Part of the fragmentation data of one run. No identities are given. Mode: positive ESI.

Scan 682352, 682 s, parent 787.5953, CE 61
184.0706   100, 124.9976   16

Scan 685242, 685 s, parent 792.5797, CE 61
184.0697   100, 124.9984   21, 185.0728   13, 186.0762   8, 104.1038   5
166.0598   4

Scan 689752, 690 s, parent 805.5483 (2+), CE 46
184.0702   100, 185.0735   9, 146.9789   7, 124.9977   6, 186.0746   6

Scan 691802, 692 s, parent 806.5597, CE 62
184.0696   100, 124.9955   13, 104.1034   8, 313.2639   6

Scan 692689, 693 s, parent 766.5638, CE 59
184.0698   100, 124.9980   25, 185.0721   9, 127.0027   4

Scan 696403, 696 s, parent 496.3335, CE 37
184.0696   100, 104.1048   92, 166.0590   17, 124.9983   11, 185.0713   5

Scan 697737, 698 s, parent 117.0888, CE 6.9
117.0660   100

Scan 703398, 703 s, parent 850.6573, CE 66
184.0697   100, 124.9973   24, 185.0735   7, 166.0601   5

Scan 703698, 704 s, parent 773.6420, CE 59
184.0697   100, 124.9976   21, 185.0738   4, 104.1043   4

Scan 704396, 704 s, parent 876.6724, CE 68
184.0697   100, 109.0992   24, 124.9976   19, 121.0983   8, 149.1289   8
119.0830   7, 185.0705   6, 107.0835   6, 123.1133   5, 137.1286   5
145.0992   5, 111.0785   4, 151.1441   4

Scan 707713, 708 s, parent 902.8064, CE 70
184.0704   100, 105.0679   20, 121.0982   17, 135.1126   15, 289.2357   11
133.0973   10, 147.1142   10, 109.0979   10, 104.1026   10, 111.1170   9
189.1618   8, 119.0823   7, 146.1030   7, 339.2833   7, 185.0757   7
123.1199   6, 149.1306   6, 197.1324   6, 231.1134   6, 236.9993   6
199.1029   5, 107.0468   5, 146.0558   5, 185.1045   4, 124.9979   4
264.2645   4

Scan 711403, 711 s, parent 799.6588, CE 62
184.0700   100, 124.9979   28, 185.0721   6, 104.1029   4

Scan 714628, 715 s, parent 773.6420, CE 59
184.0700   100, 124.9978   25, 185.0744   4

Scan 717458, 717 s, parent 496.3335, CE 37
184.0695   100, 104.1053   88, 124.9975   20, 166.0569   8, 105.1079   7
185.0725   6

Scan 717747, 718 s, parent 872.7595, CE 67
184.0699   100, 124.9963   26, 107.0830   15, 109.0602   13, 264.2641   12
480.2517   9, 197.1338   8, 111.0767   7, 322.1831   6, 152.1036   6
304.1403   5, 162.9448   5, 114.0957   5, 171.0739   4, 263.1617   4

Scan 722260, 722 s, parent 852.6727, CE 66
184.0700   100, 124.9982   19, 166.0596   5

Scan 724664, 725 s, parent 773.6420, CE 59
184.0697   100, 124.9979   19

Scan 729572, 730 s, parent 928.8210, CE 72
184.0713   100, 109.0968   94, 204.1721   74, 129.0710   60, 107.0471   49
211.1372   42, 159.0753   40, 233.1601   38, 136.0800   36, 197.0932   34
217.1252   32, 166.0575   32, 428.1890   31, 185.0914   30, 123.1181   28
259.1545   27, 321.0844   25, 159.1147   24, 137.0909   24, 148.9883   23
124.9945   16, 288.1399   15, 279.1660   14, 442.2021   9, 146.0991   9
527.2958   9, 477.2773   8

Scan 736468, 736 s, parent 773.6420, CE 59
184.0701   100, 124.9963   20, 185.0733   7, 104.1044   6

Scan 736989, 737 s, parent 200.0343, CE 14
200.0336   100, 138.0536   43, 167.0006   30, 182.0216   22, 159.9660   12
168.9956   11, 139.0066   11, 168.0059   11, 111.0620   8, 108.0402   8
114.9790   6, 137.9941   6, 110.0586   5, 109.0489   5, 183.0310   5
109.9929   4, 185.0074   4, 158.1541   4, 125.0439   4, 139.0620   4
131.0863   3, 124.9890   3, 122.0531   2, 169.0664   2, 143.1241   2

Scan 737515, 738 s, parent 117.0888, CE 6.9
115.0530   100, 103.0530   100

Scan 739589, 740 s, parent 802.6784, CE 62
184.0703   100, 124.9978   17, 185.0746   4

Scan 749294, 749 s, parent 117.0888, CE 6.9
117.0679   100, 116.0608   6

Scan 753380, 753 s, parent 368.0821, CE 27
122.0576   100, 184.0390   68, 152.0677   67, 185.0485   12, 137.0447   11
109.0990   9, 368.0803   9, 149.1292   9, 123.0604   8, 138.0509   7
108.0414   5, 107.0832   5, 154.0292   5, 137.1294   5, 147.1161   4
229.1886   4, 164.1510   4, 320.0766   4

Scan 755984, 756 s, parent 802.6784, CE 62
184.0702   100, 124.9967   17

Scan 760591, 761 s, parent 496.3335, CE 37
184.0699   100, 104.1053   81, 124.9979   16, 166.0597   4

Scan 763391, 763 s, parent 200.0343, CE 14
200.0334   100, 167.0004   22, 139.0052   15, 138.0509   14, 156.0080   10
110.0585   9, 109.0496   7, 108.0434   6, 182.0235   6, 168.0595   6
150.0496   6, 116.9935   6, 125.0490   4, 113.0565   4, 121.0476   4
168.0096   3, 105.0673   3, 137.0420   3, 140.0092   3, 183.0373   3
124.0353   3, 155.0310   2, 110.0026   2, 157.0165   2, 158.1497   2
181.0076   2, 151.0058   2, 185.0121   1, 122.0029   1, 154.0385   1
113.0040   1, 156.0327   1

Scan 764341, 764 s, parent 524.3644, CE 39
184.0697   100, 104.1049   74, 124.9973   20, 166.0595   8, 185.0721   6

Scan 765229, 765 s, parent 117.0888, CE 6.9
115.0512   100, 115.5586   42

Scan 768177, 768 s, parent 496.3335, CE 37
184.0697   100, 104.1050   82, 124.9961   8, 313.2639   6

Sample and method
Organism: Homo sapiens
MS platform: Agilent 6550 QTOF
Material: follicular fluid
Method: RPLC positive mode
Clinical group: unexplained infertility
This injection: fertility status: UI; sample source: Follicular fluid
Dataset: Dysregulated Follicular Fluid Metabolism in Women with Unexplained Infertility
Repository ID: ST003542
